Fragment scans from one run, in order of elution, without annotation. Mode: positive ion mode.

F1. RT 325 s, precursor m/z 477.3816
Dominant: [250.175 / 475.284]
Intermediate: [251.179 / 429.282 / 277.139 / 412.021 / 358.186 / 432.920 / 253.108 / 128.107 / 414.258 / 188.863 / 344.805 / 151.113 / 373.938 / 197.079 / 293.206 / 336.898]

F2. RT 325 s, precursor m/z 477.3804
Dominant: [250.177]
Intermediate: [475.281 / 251.180 / 429.280 / 196.097 / 249.101]
Minor: [373.404 / 197.997 / 257.159 / 154.058 / 216.865 / 252.194 / 314.894 / 343.144 / 219.096 / 229.154 / 266.875 / 431.240]

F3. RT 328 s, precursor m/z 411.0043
Dominant: [408.990 / 353.921 / 351.918 / 355.916]
Intermediate: [352.928 / 354.918 / 186.102 / 270.231 / 196.083 / 197.066 / 296.069 / 249.034 / 285.165 / 171.101 / 312.148 / 389.029 / 120.895 / 348.017]

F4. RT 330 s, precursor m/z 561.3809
Dominant: [559.337 / 466.521 / 502.823 / 124.087 / 170.966 / 434.210 / 233.149 / 287.115 / 369.836 / 385.211 / 413.838 / 333.219 / 362.353 / 337.096 / 401.274 / 401.980 / 431.865 / 470.778]

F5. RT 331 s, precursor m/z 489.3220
Dominant: [367.910 / 305.964 / 334.182 / 215.962 / 191.082 / 220.111 / 278.247 / 301.837 / 287.953 / 366.140 / 487.230 / 216.965 / 312.166 / 322.920 / 387.245 / 347.023 / 197.949 / 298.957]

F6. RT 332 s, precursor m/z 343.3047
Dominant: [240.231]
Intermediate: [241.233 / 183.172 / 308.891 / 184.185 / 219.096]
Minor: [270.922 / 218.931 / 121.099 / 152.954 / 240.089 / 295.204 / 114.920 / 164.918 / 123.115 / 255.098 / 109.100 / 242.237]

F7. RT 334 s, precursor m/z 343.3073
Dominant: [240.232]
Intermediate: [241.236 / 325.298 / 215.908 / 183.170 / 101.087 / 291.862 / 303.891 / 301.847 / 169.134 / 202.909 / 220.140 / 230.080 / 151.005 / 255.171 / 283.329 / 140.960 / 139.003]

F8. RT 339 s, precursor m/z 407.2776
Dominant: [105.054 / 215.127 / 242.154 / 111.047 / 149.853 / 256.949 / 291.897 / 270.919 / 271.877 / 347.187 / 164.926 / 393.135 / 204.104 / 214.962 / 194.907 / 233.107 / 351.177 / 96.084]

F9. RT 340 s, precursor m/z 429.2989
Dominant: [146.098 / 358.940 / 299.904 / 160.002 / 290.894 / 386.850 / 154.994 / 323.209 / 387.210 / 343.373 / 350.871 / 150.087 / 166.959 / 336.851 / 383.471 / 284.853 / 359.876 / 209.004]

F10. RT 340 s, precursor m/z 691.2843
Dominant: [391.912 / 630.482 / 200.120 / 363.168 / 367.162 / 236.902 / 291.213 / 621.424 / 135.050 / 528.784 / 556.784 / 603.823 / 516.824 / 618.881 / 165.015 / 299.153 / 643.391 / 391.321]

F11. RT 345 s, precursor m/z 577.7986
Dominant: [321.162 / 168.138 / 485.500 / 65.049 / 196.138 / 465.884 / 150.087 / 197.140 / 448.901 / 437.263 / 62.988 / 155.103 / 546.774 / 103.050 / 363.285 / 476.460 / 511.093 / 166.935]

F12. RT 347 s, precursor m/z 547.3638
Dominant: [164.930 / 115.963 / 203.073 / 115.073 / 460.231 / 153.025 / 437.804 / 453.861 / 501.296 / 346.152 / 392.138 / 168.139 / 513.242 / 209.030 / 281.129 / 402.950 / 169.077 / 448.260]

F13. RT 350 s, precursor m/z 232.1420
Dominant: [188.070 / 203.095]
Intermediate: [202.087 / 160.074 / 198.928 / 132.075 / 93.055 / 161.077 / 175.097 / 199.954 / 173.133 / 206.934 / 163.017 / 216.934 / 158.921 / 117.057 / 131.080 / 204.098]

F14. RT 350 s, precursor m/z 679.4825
Dominant: [568.795 / 643.300 / 338.178 / 544.988 / 617.051 / 293.902 / 423.207 / 552.560 / 338.255 / 549.001 / 315.191 / 463.276 / 625.584 / 372.831 / 554.691 / 425.285 / 249.100 / 281.140]

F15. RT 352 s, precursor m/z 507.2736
Dominant: [301.972 / 273.031 / 141.085 / 381.942 / 394.239 / 292.141 / 281.991 / 293.128 / 445.290 / 239.080 / 258.975 / 305.138 / 391.194 / 487.255 / 433.247 / 139.116 / 147.064 / 167.110]

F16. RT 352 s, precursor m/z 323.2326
Dominant: [171.116 / 313.303 / 163.126 / 214.011 / 117.074 / 189.076 / 145.097 / 203.144 / 131.050 / 255.954 / 290.174 / 113.092 / 161.134 / 170.116 / 190.049 / 221.936 / 237.177 / 179.022]

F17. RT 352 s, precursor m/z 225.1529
Dominant: [120.951 / 101.949 / 174.981 / 156.972 / 124.986 / 138.961 / 164.078 / 121.101 / 136.032]
Intermediate: [119.958 / 165.074 / 138.984 / 176.985 / 115.944 / 157.974 / 178.918 / 171.106 / 130.950]

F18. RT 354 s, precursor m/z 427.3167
Dominant: [225.146 / 226.144]
Intermediate: [199.105 / 123.036 / 201.090 / 325.177 / 241.117 / 376.812 / 123.115 / 341.031 / 357.219 / 179.145 / 303.194 / 202.096 / 409.227 / 228.074 / 424.280 / 149.019]

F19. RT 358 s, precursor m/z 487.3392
Dominant: [345.146 / 449.070 / 233.192 / 247.842 / 145.983 / 149.094 / 187.143 / 241.065 / 325.080 / 340.965 / 359.815 / 392.874 / 250.154 / 314.841 / 389.343 / 363.285 / 419.199 / 294.941]

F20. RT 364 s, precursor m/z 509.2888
Dominant: [143.996 / 221.122 / 249.949 / 507.285 / 137.093 / 386.674 / 123.040 / 349.270 / 349.225 / 148.063 / 298.211 / 135.003 / 467.132 / 315.145 / 378.115 / 418.153 / 506.325 / 182.996]

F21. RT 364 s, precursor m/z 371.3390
Dominant: [268.262]
Intermediate: [269.266 / 155.014 / 185.102 / 197.776 / 122.104 / 237.162 / 201.036 / 243.932 / 52.027 / 369.373 / 320.920 / 128.990 / 341.234 / 137.128 / 183.061 / 246.031 / 357.204]

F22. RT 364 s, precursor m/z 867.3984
Dominant: [453.167 / 454.169]
Intermediate: [455.170 / 437.190 / 338.936]
Minor: [673.790 / 262.046 / 819.954 / 616.833 / 429.313 / 370.905 / 641.021 / 383.296 / 310.242 / 323.027 / 414.794 / 456.881 / 775.609]

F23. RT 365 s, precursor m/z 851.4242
Dominant: [437.192]
Intermediate: [438.196 / 439.203 / 453.175 / 270.107 / 704.511 / 435.322 / 735.959 / 382.201 / 807.999 / 225.147 / 494.829 / 577.850 / 135.059 / 277.189]
Minor: [704.786 / 307.221 / 222.957]

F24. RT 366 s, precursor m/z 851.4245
Dominant: [437.190 / 807.992 / 437.243]
Intermediate: [685.360 / 849.589 / 387.186 / 320.175 / 741.368 / 297.105 / 365.147 / 849.531 / 650.305 / 589.360 / 438.200 / 603.764 / 750.996 / 589.032 / 433.248]

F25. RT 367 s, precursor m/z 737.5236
Dominant: [437.195 / 237.135 / 568.743 / 613.752 / 317.204 / 375.318 / 492.317 / 241.176 / 111.113 / 703.237 / 136.074 / 227.044 / 446.177 / 453.865 / 716.217 / 610.733 / 731.871 / 550.751]

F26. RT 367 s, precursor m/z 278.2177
Dominant: [198.926 / 234.952 / 216.945 / 198.000 / 242.110 / 193.899 / 231.053 / 194.007 / 199.110 / 156.086 / 155.959 / 169.082 / 185.123]
Intermediate: [194.909 / 204.992 / 170.940 / 231.929 / 236.945]

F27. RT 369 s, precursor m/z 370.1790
Dominant: [259.128 / 208.114 / 293.050 / 342.189 / 185.042 / 177.044 / 201.011 / 166.106 / 210.107 / 243.115 / 205.015 / 258.274 / 273.092 / 289.138 / 259.100 / 297.136 / 351.170 / 290.137]

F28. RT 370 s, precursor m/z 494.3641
Dominant: [184.069 / 235.138 / 275.961 / 289.081 / 396.234 / 368.807 / 241.980 / 251.049 / 334.237 / 136.923 / 245.170 / 353.946 / 392.172 / 419.159 / 133.102 / 374.778 / 448.261 / 237.156]

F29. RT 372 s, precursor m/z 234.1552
Dominant: [198.933 / 95.086 / 213.930 / 120.919 / 210.113 / 217.074]
Intermediate: [137.093 / 143.941 / 131.977 / 174.942 / 185.007 / 217.162 / 156.937 / 138.963 / 141.057 / 217.940 / 143.004 / 205.175]

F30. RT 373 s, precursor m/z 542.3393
Dominant: [184.076 / 398.905 / 411.045 / 241.139 / 390.263 / 462.287 / 157.125 / 200.137 / 440.980 / 233.073 / 290.216 / 440.332 / 293.183 / 359.144 / 539.275 / 173.020 / 248.090 / 120.085]

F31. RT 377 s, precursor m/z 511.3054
Dominant: [351.251 / 119.088 / 479.432 / 255.056 / 124.087 / 175.121 / 339.189 / 349.154 / 367.218 / 200.151 / 509.261 / 291.148 / 241.197 / 361.224 / 379.238 / 323.402 / 454.896 / 410.859]

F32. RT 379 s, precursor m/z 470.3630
Dominant: [236.150]
Intermediate: [237.149 / 197.936 / 230.087 / 283.146 / 330.821 / 289.213 / 215.157 / 354.812 / 257.009 / 238.147 / 408.362 / 116.071 / 335.905 / 386.846 / 389.084 / 145.109 / 344.289]

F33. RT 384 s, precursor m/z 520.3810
Dominant: [323.158 / 219.216 / 247.212 / 383.003 / 493.063 / 500.333 / 109.098 / 223.097 / 357.120 / 237.224 / 263.039 / 249.927 / 349.198 / 164.920 / 177.125 / 263.162 / 301.174 / 436.277]

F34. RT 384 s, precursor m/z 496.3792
Dominant: [364.993 / 323.154 / 240.144 / 125.013 / 193.054 / 456.302 / 133.088 / 164.078 / 179.078 / 395.101 / 166.126 / 170.066 / 215.020 / 320.125 / 337.110 / 336.159 / 480.260 / 301.182]

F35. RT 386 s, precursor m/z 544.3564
Dominant: [184.073]
Intermediate: [347.177 / 348.184 / 321.965 / 347.212 / 329.169 / 448.425 / 236.871 / 402.395 / 186.073 / 466.839 / 371.250 / 415.147 / 218.934 / 331.981 / 337.947 / 479.890 / 154.056]

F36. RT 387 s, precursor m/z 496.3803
Dominant: [236.151]
Intermediate: [237.156 / 478.348 / 162.115 / 493.282 / 165.079 / 273.181 / 173.136 / 478.275 / 391.278 / 479.359 / 213.122 / 342.850 / 480.340 / 186.997 / 243.917 / 324.180 / 247.160]

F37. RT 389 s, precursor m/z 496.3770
Dominant: [236.148 / 238.150]
Intermediate: [305.079 / 306.092 / 319.115 / 221.086 / 323.170 / 427.138 / 457.997 / 371.319 / 478.349 / 360.839 / 292.209 / 358.137 / 388.229 / 301.105 / 302.865 / 308.153]

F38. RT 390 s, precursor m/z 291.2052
Dominant: [249.184]
Intermediate: [233.154 / 162.945 / 250.188 / 131.000 / 167.020 / 217.155]
Minor: [121.066 / 112.986 / 90.071 / 91.872 / 140.106 / 147.033 / 104.111 / 161.056 / 165.924 / 239.057 / 133.061]

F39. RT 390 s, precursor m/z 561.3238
Dominant: [289.135 / 400.250 / 455.801 / 278.151 / 164.119 / 362.872 / 385.965 / 333.222 / 344.167 / 400.107 / 174.090 / 308.198 / 386.478 / 251.126 / 251.197 / 376.124 / 403.186 / 174.140]

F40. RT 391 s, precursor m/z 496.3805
Dominant: [236.150]
Intermediate: [478.355 / 479.360 / 237.151]
Minor: [200.141 / 236.199 / 478.031 / 349.182 / 407.402 / 479.551 / 118.055 / 424.342 / 439.301 / 145.109 / 282.978 / 93.071 / 162.106 / 167.098]

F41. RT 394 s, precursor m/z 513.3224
Dominant: [259.081 / 249.116 / 104.109 / 244.295 / 332.964 / 155.028 / 249.194 / 231.129 / 399.907 / 181.121 / 242.283 / 253.147 / 496.047 / 186.075 / 237.107 / 362.978 / 394.188 / 137.095]

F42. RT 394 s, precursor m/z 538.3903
Dominant: [230.068 / 424.464 / 104.105 / 267.161 / 253.128 / 279.177 / 132.105 / 155.080 / 368.964 / 535.382 / 307.182 / 154.088 / 322.859 / 168.973 / 331.278 / 397.475 / 497.009 / 325.126]

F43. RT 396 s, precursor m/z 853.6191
Dominant: [498.297 / 545.811 / 421.162 / 480.112 / 686.658 / 602.845 / 662.692 / 588.409 / 254.021 / 727.753 / 772.303 / 610.773 / 694.802 / 636.749 / 643.239 / 511.129 / 513.322 / 564.242]

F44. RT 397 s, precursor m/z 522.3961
Dominant: [236.147 / 277.089 / 519.330 / 234.875 / 184.074 / 144.111 / 363.080 / 123.045 / 294.329 / 221.124 / 469.275 / 229.118 / 242.284 / 441.334 / 207.049 / 237.156 / 300.069 / 442.841]

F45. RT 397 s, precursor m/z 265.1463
Dominant: [98.984 / 205.130]
Intermediate: [203.016 / 169.079 / 216.083 / 142.046 / 156.031 / 147.026 / 151.076 / 154.036 / 215.093 / 263.121 / 123.082 / 224.094 / 225.039 / 111.057 / 178.947 / 241.012]

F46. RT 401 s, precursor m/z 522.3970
Dominant: [236.149]
Intermediate: [504.367 / 237.155]
Minor: [505.368 / 506.371 / 129.055 / 218.138 / 474.230 / 345.246 / 393.195 / 520.518 / 46.050 / 149.133 / 161.088 / 173.101 / 291.155 / 465.258 / 126.097]

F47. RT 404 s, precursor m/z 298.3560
Dominant: [186.223 / 158.189 / 121.105 / 120.082]
Intermediate: [176.940 / 184.208 / 168.082 / 116.008 / 149.031 / 212.145 / 137.097 / 163.075 / 187.223 / 224.136 / 296.241 / 98.979 / 122.106 / 172.929]

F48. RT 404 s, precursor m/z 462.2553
Dominant: [426.257 / 427.260]
Intermediate: [361.910 / 177.091 / 419.159 / 293.132 / 242.848 / 320.888 / 159.084 / 387.287 / 351.162 / 215.166 / 214.116 / 356.072 / 384.161 / 191.063 / 235.135 / 357.155]

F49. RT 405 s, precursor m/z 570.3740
Dominant: [184.073 / 121.101]
Intermediate: [211.139 / 211.063 / 104.112 / 145.104 / 125.026 / 190.173 / 275.168 / 301.112 / 388.248 / 409.183 / 267.161 / 358.149 / 507.039 / 154.108 / 313.131 / 467.002]

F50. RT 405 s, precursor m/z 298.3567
Dominant: [186.223 / 158.190 / 187.226 / 107.083 / 185.118]
Intermediate: [124.991 / 184.204 / 159.185 / 293.172 / 158.903 / 187.114 / 95.080 / 156.170 / 97.101 / 114.087 / 112.087 / 120.093 / 149.099]

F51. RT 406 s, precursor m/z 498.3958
Dominant: [236.150]
Intermediate: [481.360 / 144.103 / 480.368 / 162.123 / 481.390 / 131.077 / 214.104 / 327.142 / 339.287 / 426.833 / 175.144 / 121.103 / 231.132 / 251.215 / 343.941 / 490.807 / 237.153]

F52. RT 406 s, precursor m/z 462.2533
Dominant: [426.262 / 419.170 / 365.142 / 305.120 / 261.125 / 291.926 / 389.252 / 334.829 / 289.138 / 369.177 / 419.313 / 384.472 / 423.239 / 290.137 / 383.147 / 227.152 / 310.116 / 395.200]

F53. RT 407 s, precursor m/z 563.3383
Dominant: [290.147 / 415.045 / 506.778 / 501.255 / 221.915 / 338.254 / 477.342 / 293.127 / 321.169 / 359.049 / 267.155 / 384.980 / 452.823 / 294.161 / 307.171 / 335.216 / 357.132 / 504.777]

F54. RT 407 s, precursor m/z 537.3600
Dominant: [439.459 / 401.237 / 402.834 / 286.103 / 490.291 / 293.252 / 427.187 / 472.995 / 191.000 / 291.118 / 447.279 / 414.080 / 415.280 / 197.093 / 243.133 / 153.126 / 193.087 / 341.046]

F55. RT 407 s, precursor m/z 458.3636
Dominant: [342.262 / 286.200 / 230.139]
Intermediate: [343.269 / 231.138 / 287.207 / 172.136 / 389.254 / 346.224 / 342.212 / 344.273]
Minor: [335.146 / 158.119 / 333.142 / 171.067 / 409.287 / 141.061 / 421.263]

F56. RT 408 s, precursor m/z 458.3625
Dominant: [286.202 / 342.265 / 230.136]
Intermediate: [343.264 / 287.205 / 231.139 / 134.992 / 351.173 / 220.046 / 355.131 / 355.994 / 439.318 / 344.141 / 346.217 / 399.144 / 254.987 / 423.166 / 123.034]

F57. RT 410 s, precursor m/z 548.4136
Dominant: [164.081 / 165.082 / 379.200 / 117.955 / 384.919 / 184.071 / 251.122 / 415.829 / 236.150 / 407.233 / 481.003 / 506.067 / 287.054 / 381.055 / 425.097 / 280.196 / 352.839 / 441.189]

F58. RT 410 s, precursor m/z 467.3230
Dominant: [291.220 / 416.848 / 320.226 / 419.171 / 450.717 / 267.185 / 296.173 / 337.261 / 355.183 / 465.357 / 405.191 / 123.091 / 225.121 / 257.207 / 327.284 / 117.089 / 273.807 / 286.007]

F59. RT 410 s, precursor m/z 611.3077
Dominant: [335.188 / 437.064 / 608.342 / 496.163 / 567.300 / 285.855 / 277.189 / 339.168 / 476.787 / 505.239 / 221.075 / 257.304 / 289.149 / 538.260 / 111.040 / 411.821 / 357.140 / 366.236]

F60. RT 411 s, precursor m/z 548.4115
Dominant: [489.295 / 294.138 / 361.225 / 535.316 / 253.103 / 448.733 / 259.014 / 420.472 / 48.072 / 384.828 / 250.122 / 320.236 / 530.400 / 393.182 / 546.355 / 246.909 / 377.252 / 195.137]

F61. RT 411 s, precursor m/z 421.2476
Dominant: [221.054 / 321.143 / 419.264 / 146.980 / 149.099 / 154.076 / 340.738]
Intermediate: [203.039 / 308.156 / 211.139 / 348.207 / 313.208 / 307.158 / 267.122 / 265.174 / 332.275 / 139.041 / 165.092]

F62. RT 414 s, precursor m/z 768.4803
Dominant: [265.153 / 190.087 / 358.212 / 669.387 / 412.251 / 259.149 / 740.459 / 411.248 / 288.922 / 266.158 / 539.362 / 261.156]
Intermediate: [670.369 / 359.231 / 196.957 / 503.281 / 594.377 / 573.919]

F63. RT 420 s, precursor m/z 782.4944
Dominant: [182.116 / 601.359]
Intermediate: [367.211 / 602.349 / 183.124 / 684.740 / 140.070 / 291.172 / 628.384 / 662.338 / 393.241 / 93.076 / 350.975 / 259.161 / 441.067 / 583.870 / 747.325 / 426.271]

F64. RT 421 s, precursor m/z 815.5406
Dominant: [447.190 / 502.423 / 619.831 / 297.043 / 445.193 / 755.398 / 683.266 / 178.001 / 333.149 / 463.255 / 684.166 / 713.380 / 336.259 / 736.130 / 461.260 / 480.251 / 652.819 / 663.701]

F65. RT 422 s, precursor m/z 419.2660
Dominant: [419.272 / 417.289 / 274.122 / 417.241 / 316.372 / 416.749 / 207.129 / 99.076 / 270.090 / 416.721 / 259.189 / 113.060 / 179.102 / 341.267 / 311.196 / 388.659 / 193.083 / 193.215]

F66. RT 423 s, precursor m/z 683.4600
Dominant: [635.208 / 183.114 / 226.957 / 359.124 / 441.242 / 681.421 / 301.135 / 250.069 / 385.125 / 376.309 / 117.091 / 283.159 / 407.236 / 437.042 / 251.124 / 387.260 / 628.294 / 210.159]

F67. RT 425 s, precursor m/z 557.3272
Dominant: [301.139 / 302.146 / 277.136 / 280.162]
Intermediate: [270.323 / 278.177 / 366.125 / 447.128 / 529.136 / 360.193 / 491.783 / 371.157 / 175.050 / 279.156 / 283.233 / 554.381 / 392.850 / 429.383]

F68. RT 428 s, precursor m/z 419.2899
Dominant: [207.138 / 142.061 / 187.084 / 207.069 / 190.157 / 215.111 / 220.040 / 172.158 / 259.113 / 223.145 / 208.107 / 358.220 / 307.155 / 333.160 / 265.139 / 388.178 / 231.057 / 160.125]

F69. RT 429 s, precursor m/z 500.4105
Dominant: [236.150 / 247.205 / 338.325 / 423.760 / 401.729 / 500.406 / 121.064 / 209.112 / 231.126 / 270.322 / 105.113 / 317.208 / 151.106 / 226.095 / 324.248]
Intermediate: [133.049 / 399.013 / 433.199]

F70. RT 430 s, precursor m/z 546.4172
Dominant: [270.314 / 78.883 / 532.385 / 125.133 / 133.090 / 487.286 / 248.207 / 371.158 / 147.110 / 255.143 / 134.094 / 215.929 / 499.137 / 197.046 / 111.114 / 235.159 / 247.208 / 307.158]

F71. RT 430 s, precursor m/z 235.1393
Dominant: [201.124 / 218.157 / 217.163 / 203.150 / 161.098 / 124.009 / 105.067 / 164.931 / 97.960 / 163.121 / 119.053 / 173.094 / 162.101 / 184.128 / 233.184 / 119.083 / 145.058 / 189.161]

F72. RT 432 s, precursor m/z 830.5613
Dominant: [419.175 / 452.823 / 475.249 / 434.845 / 435.260 / 370.307 / 738.256 / 263.198 / 435.168 / 512.287 / 603.642 / 670.756 / 699.954 / 407.192 / 600.829 / 264.128 / 559.318 / 445.207]

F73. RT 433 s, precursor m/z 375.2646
Dominant: [315.199 / 253.068 / 307.161 / 111.044 / 237.178 / 289.140 / 233.094 / 293.139 / 319.197 / 335.154 / 127.038 / 253.182 / 247.166 / 219.172 / 317.163 / 289.244 / 229.034 / 373.224]

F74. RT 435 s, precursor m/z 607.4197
Dominant: [315.191 / 331.221 / 605.429]
Intermediate: [289.163 / 306.915 / 398.270 / 500.760 / 495.862 / 270.314 / 478.353 / 580.284 / 517.223 / 157.087 / 312.213 / 328.232 / 140.146 / 316.798 / 332.228]

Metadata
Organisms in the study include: Acropora, Porites
MS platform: maXis
Sample: method: maXis qTOF positive mode; material: coral or algae tissue disc; transect sample: D; setting: Starbuck island; extract: 70% methanol
Study: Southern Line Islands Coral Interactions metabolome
